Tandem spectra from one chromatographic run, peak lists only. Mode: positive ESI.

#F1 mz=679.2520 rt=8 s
365.135: 100; 337.104: 52
366.139: 22; 338.108: 9
367.143: 3; 391.083: 2
485.076: 2; 339.115: 2
243.095: 1

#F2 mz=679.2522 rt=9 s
365.136: 100; 337.104: 54
366.140: 19; 338.106: 8
367.144: 4; 365.073: 3
391.084: 2; 243.097: 1
485.069: 1

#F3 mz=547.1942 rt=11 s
337.104: 100; 338.108: 20
233.078: 14; 339.109: 4
105.034: 1; 399.088: 1
234.083: 1

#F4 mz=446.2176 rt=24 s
132.102: 100; 86.097: 54
149.059: 15; 133.105: 9
233.079: 5; 105.033: 1
169.037: 1; 87.100: 1
150.065: 1

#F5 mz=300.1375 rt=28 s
117.048: 100; 125.006: 96
170.063: 21; 95.048: 14
153.038: 12; 183.052: 10
124.075: 9; 166.071: 9
88.022: 8; 110.062: 8

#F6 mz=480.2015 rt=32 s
120.080: 100; 166.086: 86
149.060: 13; 121.084: 8
167.089: 7; 131.050: 4
337.108: 4; 103.054: 2
120.049: 2; 116.071: 2

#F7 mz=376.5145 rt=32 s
120.081: 100; 166.086: 77
149.060: 27; 216.120: 26
121.083: 12; 358.196: 11
295.165: 9; 167.089: 8
130.085: 7; 183.112: 7

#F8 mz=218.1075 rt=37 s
215.021: 100; 105.036: 65
149.010: 57; 218.108: 47
179.004: 44; 197.014: 43
130.999: 39; 201.036: 26

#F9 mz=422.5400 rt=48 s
131.002: 100; 180.988: 97
149.014: 85; 152.997: 54
233.078: 28; 261.111: 28
149.059: 26; 167.021: 23
162.982: 23; 100.991: 21

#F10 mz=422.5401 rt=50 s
149.012: 100; 131.001: 79
167.022: 37; 149.060: 32
180.991: 28; 233.075: 21
209.075: 19; 162.979: 16
180.076: 15; 152.995: 14

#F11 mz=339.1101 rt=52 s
337.104: 100; 105.035: 19
163.076: 16; 149.012: 12
167.022: 11; 131.001: 9
151.006: 9; 157.085: 6
169.018: 6; 263.004: 6

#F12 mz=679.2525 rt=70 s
365.136: 100; 337.104: 54
366.138: 20; 338.108: 11
149.058: 3; 367.142: 3
324.136: 2; 339.110: 2

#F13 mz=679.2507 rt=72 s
365.137: 100; 337.105: 42
366.139: 24; 338.108: 11
324.139: 5; 307.111: 4
367.141: 3; 339.113: 3
368.136: 1; 174.060: 1

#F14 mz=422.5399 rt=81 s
139.039: 100; 123.044: 37
291.086: 27; 165.054: 18
207.065: 15; 147.044: 13
140.042: 7; 131.002: 6
149.012: 6; 169.049: 5

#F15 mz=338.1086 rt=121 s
338.108: 100; 151.008: 62
169.018: 47; 149.011: 40
105.035: 26; 131.001: 26
167.022: 19; 263.000: 18
191.025: 15; 199.021: 15

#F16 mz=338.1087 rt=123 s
338.107: 100; 149.012: 65
151.010: 56; 169.018: 47
131.001: 47; 167.022: 34
191.021: 23; 187.032: 21
215.023: 19; 263.005: 19

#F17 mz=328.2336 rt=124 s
149.061: 100; 105.034: 39
133.087: 18; 283.172: 13
89.060: 8; 215.024: 4
177.115: 3; 149.011: 3
265.156: 3; 219.155: 2

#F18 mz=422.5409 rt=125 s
149.012: 100; 131.003: 65
167.023: 34; 180.989: 25
233.080: 16; 152.995: 13
116.988: 13; 221.067: 13
353.956: 12

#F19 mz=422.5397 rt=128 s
131.003: 100; 149.012: 86
167.023: 57; 221.073: 51
180.992: 41; 185.083: 31
303.083: 29; 277.098: 28
152.995: 23; 98.980: 22

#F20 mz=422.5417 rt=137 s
149.013: 100; 131.001: 79
180.991: 38; 167.024: 34
152.996: 23; 415.970: 17
181.049: 16; 112.989: 16
162.976: 15; 303.081: 15

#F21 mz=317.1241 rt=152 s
149.060: 100; 105.034: 42
194.059: 16; 182.057: 14
197.081: 12; 150.064: 8
85.029: 7; 178.063: 7
167.070: 6; 157.086: 5

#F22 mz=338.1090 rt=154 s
338.108: 100; 322.142: 94
188.082: 41; 131.003: 38
137.058: 33; 149.012: 31
106.066: 28; 185.053: 19
263.007: 19; 151.007: 18

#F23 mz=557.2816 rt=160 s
557.282: 100; 241.143: 13
337.105: 5; 281.139: 3
338.112: 2; 555.264: 2
283.154: 1; 281.106: 1
391.086: 1; 242.149: 1

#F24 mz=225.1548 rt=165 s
207.151: 100; 179.155: 33
96.069: 21; 109.076: 20
95.062: 12; 208.154: 10
105.034: 8; 180.157: 5
111.091: 4; 123.091: 4

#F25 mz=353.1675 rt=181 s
353.167: 100; 207.055: 44
160.058: 37; 251.082: 27
161.065: 24; 147.050: 23
139.053: 22; 163.029: 19
233.071: 19; 256.107: 19

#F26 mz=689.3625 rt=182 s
689.363: 100; 687.347: 15
133.085: 1

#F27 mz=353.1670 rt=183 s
353.168: 100; 207.056: 40
251.082: 40; 160.057: 40
161.066: 21; 163.029: 21
139.053: 20; 256.112: 18
147.050: 17; 278.122: 17

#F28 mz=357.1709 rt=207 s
357.171: 100; 335.157: 29
161.066: 23; 251.082: 23
207.056: 22; 277.098: 18
233.073: 13; 163.028: 11
321.125: 10; 183.080: 10

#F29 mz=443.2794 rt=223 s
233.081: 100; 160.045: 30
149.061: 14; 234.085: 13
324.142: 11; 106.067: 11
174.060: 8; 333.094: 7
201.069: 6; 114.039: 6

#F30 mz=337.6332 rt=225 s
160.045: 100; 106.067: 69
114.039: 56; 128.054: 26
174.060: 24; 201.068: 24
87.028: 18; 175.088: 16
147.094: 15; 146.062: 14

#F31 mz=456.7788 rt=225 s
89.061: 100; 133.088: 89
99.046: 35; 87.046: 32
111.046: 28; 177.114: 25
155.073: 22; 122.067: 19
144.080: 17; 435.227: 16

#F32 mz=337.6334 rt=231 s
160.045: 100; 106.067: 74
114.039: 52; 174.061: 29
201.068: 26; 128.055: 22
175.088: 18; 87.028: 16
146.062: 15; 118.066: 13

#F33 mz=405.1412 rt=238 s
160.045: 100; 310.078: 63
114.039: 45; 106.067: 39
234.061: 32; 219.037: 23
278.051: 18; 259.076: 15
178.051: 15; 264.073: 14

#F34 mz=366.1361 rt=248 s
160.045: 100; 106.067: 65
114.038: 38; 173.072: 33
201.068: 28; 349.254: 20
259.077: 20; 161.048: 19
145.104: 18; 178.088: 18

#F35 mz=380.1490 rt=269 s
160.045: 100; 106.065: 57
114.039: 36; 201.068: 23
333.090: 19; 173.072: 16
213.066: 16; 259.074: 11
157.076: 11; 192.066: 10

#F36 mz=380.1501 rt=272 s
160.045: 100; 114.039: 50
106.066: 47; 201.068: 27
259.075: 20; 333.092: 17
173.073: 17; 213.067: 11
164.073: 9; 146.062: 9

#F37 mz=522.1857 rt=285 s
304.110: 100; 217.062: 60
174.060: 42; 305.113: 27
189.069: 26; 425.275: 26
440.318: 24; 128.053: 18
199.052: 14; 422.307: 13

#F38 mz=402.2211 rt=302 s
231.085: 100; 402.221: 63
343.210: 12; 232.090: 12
383.205: 5; 163.078: 5
173.079: 3; 344.213: 3
160.045: 3; 233.093: 3

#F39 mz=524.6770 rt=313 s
160.044: 100; 333.093: 36
106.066: 25; 259.075: 20
114.039: 17; 201.067: 16
334.100: 9; 173.071: 8
161.047: 8; 486.366: 7

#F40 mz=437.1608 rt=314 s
160.044: 100; 435.275: 48
106.066: 29; 114.038: 27
333.094: 25; 259.074: 21
201.069: 17; 173.072: 17
175.087: 17; 215.083: 14

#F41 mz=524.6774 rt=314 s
160.044: 100; 333.094: 41
106.067: 36; 201.068: 24
259.071: 22; 109.102: 16
114.038: 15; 145.100: 11
334.092: 11; 213.068: 11

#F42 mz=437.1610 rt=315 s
160.044: 100; 435.275: 68
114.038: 54; 106.066: 45
333.093: 25; 201.066: 20
259.073: 19; 175.087: 18
173.072: 17; 213.067: 16

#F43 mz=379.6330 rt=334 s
160.043: 100; 106.066: 49
114.038: 46; 105.034: 31
259.072: 21; 164.072: 13
377.231: 12; 87.028: 10
333.097: 10; 201.067: 10

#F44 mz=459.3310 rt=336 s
459.332: 100; 457.313: 12
457.259: 5; 159.119: 5
135.116: 4; 119.085: 3
147.118: 3; 149.060: 3
163.116: 3; 107.086: 3

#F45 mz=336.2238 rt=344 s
336.222: 100; 107.087: 34
149.060: 33; 105.041: 27
117.072: 27; 133.100: 26

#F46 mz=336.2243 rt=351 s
336.225: 100; 294.245: 53
247.087: 27; 276.234: 21
195.099: 16; 105.034: 16
295.248: 13; 121.102: 13
93.072: 12; 131.085: 12

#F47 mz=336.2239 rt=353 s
336.225: 100; 294.245: 60
247.086: 29; 151.063: 19
259.171: 19; 276.233: 17
149.059: 16; 195.098: 15
215.022: 15; 147.117: 14

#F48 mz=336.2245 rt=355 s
336.221: 100; 149.062: 85
294.241: 79; 150.064: 74
215.024: 69; 229.074: 51
151.065: 48; 81.072: 45
105.036: 44; 119.086: 41

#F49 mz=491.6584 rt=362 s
334.098: 100; 149.060: 67
105.034: 42; 475.108: 30
371.081: 14; 335.100: 13
215.023: 12; 285.065: 10
389.092: 10; 476.113: 8

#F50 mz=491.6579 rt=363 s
334.098: 100; 149.060: 66
105.034: 42; 475.108: 29
371.081: 13; 335.100: 12
215.023: 12; 389.092: 10
285.065: 10; 197.013: 8

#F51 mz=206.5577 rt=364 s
105.034: 100; 197.012: 84
179.000: 47; 150.986: 20
160.990: 19; 95.048: 11
168.995: 8; 77.035: 8
106.038: 5; 198.017: 5

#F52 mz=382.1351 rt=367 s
382.135: 100; 149.058: 34
105.034: 33; 373.227: 31
107.084: 23; 165.091: 20
355.215: 19; 95.088: 15
161.133: 14; 147.120: 13

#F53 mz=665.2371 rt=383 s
351.121: 100; 337.105: 69
352.124: 27; 338.108: 12
353.126: 5; 246.981: 3
335.220: 3; 663.428: 3
622.039: 2; 371.212: 2

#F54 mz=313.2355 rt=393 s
149.060: 100; 105.034: 40
313.235: 15; 150.062: 5
125.059: 4; 111.044: 3
184.072: 2; 135.080: 2
95.085: 2; 149.025: 2

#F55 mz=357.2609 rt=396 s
357.261: 100; 163.075: 83
105.034: 73; 164.079: 4
355.284: 2; 95.086: 2
106.038: 2; 95.049: 1
197.010: 1; 109.100: 1

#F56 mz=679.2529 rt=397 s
337.105: 100; 365.136: 65
338.108: 19; 366.139: 16
335.190: 4; 353.202: 3
339.111: 3; 335.217: 2
367.141: 2; 677.342: 2

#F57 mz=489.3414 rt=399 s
489.339: 100; 487.328: 33
419.177: 17; 437.187: 14
109.102: 6; 487.259: 6
105.035: 5; 401.170: 5
107.086: 5; 135.115: 5

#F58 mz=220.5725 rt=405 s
215.022: 100; 105.034: 91
197.011: 80; 179.000: 36
150.983: 26; 160.990: 19
95.049: 17; 168.994: 14
77.039: 10; 106.035: 6

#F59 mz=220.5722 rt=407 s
215.023: 100; 105.034: 97
197.012: 63; 179.000: 38
150.983: 28; 168.993: 19
95.050: 15; 160.992: 14
77.040: 9; 106.037: 6

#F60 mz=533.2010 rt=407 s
163.075: 100; 105.034: 86
503.138: 72; 362.127: 62
399.112: 44; 521.147: 25
301.109: 23; 504.141: 22
149.060: 15; 215.022: 13

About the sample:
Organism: Homo sapiens
MS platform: maXis
Preparation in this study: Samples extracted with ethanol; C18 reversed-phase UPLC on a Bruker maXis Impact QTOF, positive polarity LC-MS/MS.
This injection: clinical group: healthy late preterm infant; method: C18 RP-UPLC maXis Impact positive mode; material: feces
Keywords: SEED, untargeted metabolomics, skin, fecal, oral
